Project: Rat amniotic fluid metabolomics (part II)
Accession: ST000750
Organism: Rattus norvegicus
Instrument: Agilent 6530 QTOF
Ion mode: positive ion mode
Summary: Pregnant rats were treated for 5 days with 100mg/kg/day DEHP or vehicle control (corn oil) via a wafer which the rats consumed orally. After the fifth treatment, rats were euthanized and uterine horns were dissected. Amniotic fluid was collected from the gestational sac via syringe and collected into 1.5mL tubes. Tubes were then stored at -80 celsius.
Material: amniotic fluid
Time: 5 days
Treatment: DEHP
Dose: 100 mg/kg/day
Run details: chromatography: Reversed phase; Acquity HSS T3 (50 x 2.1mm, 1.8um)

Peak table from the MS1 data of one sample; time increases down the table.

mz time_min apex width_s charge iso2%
773.534 24.61 8.7e3 7 2 -
786.032 24.61 6.2e3 4 1 -
907.771 24.61 4.9e3 9 1 25
744.006 24.61 4.4e3 2 - -
764.533 24.61 4.3e3 5 1 -
855.738 24.61 3.6e3 8 - -
748.052 24.61 3.6e3 3 - -
856.734 24.61 3.5e3 5 1 -
927.742 24.61 3.2e3 11 1 59
779.559 24.61 2.7e3 6 - -
270.605 24.61 2.1e3 3 - -
700.530 24.61 2.0e3 7 - -
403.765 24.61 1.9e3 4 - -
834.595 24.62 6.9e3 11 1 -
407.326 24.62 4.6e3 3 - -
762.492 24.62 4.2e3 4 1 -
415.772 24.62 3.3e3 4 - -
436.776 24.62 3.0e3 10 2 -
973.725 24.62 2.3e3 8 1 40
853.720 24.62 2.1e3 4 - -
931.769 24.62 2.0e3 9 - -
711.563 24.62 2.0e3 7 - -
117.956 24.62 1.9e3 17 - -
856.580 24.63 8.9e3 12 1 34
794.565 24.63 6.6e3 10 1 -
798.545 24.63 4.4e3 3 2 -
815.558 24.64 1.0e4 6 - -
793.579 24.64 4.9e3 9 - -
778.547 24.64 3.8e3 9 2 -
791.046 24.64 2.8e3 4 - -
417.770 24.64 2.8e3 5 2 -
752.056 24.64 2.1e3 4 1 -
406.750 24.64 8.2e3 6 2 -
829.614 24.64 6.9e3 5 - -
561.446 24.64 2.0e3 3 - -
812.523 24.65 3.1e3 3 - -
127.956 24.66 6.1e3 4 - -
783.034 24.66 4.0e3 4 2 -
813.526 24.66 2.8e3 5 - -
423.294 24.66 2.7e3 6 - -
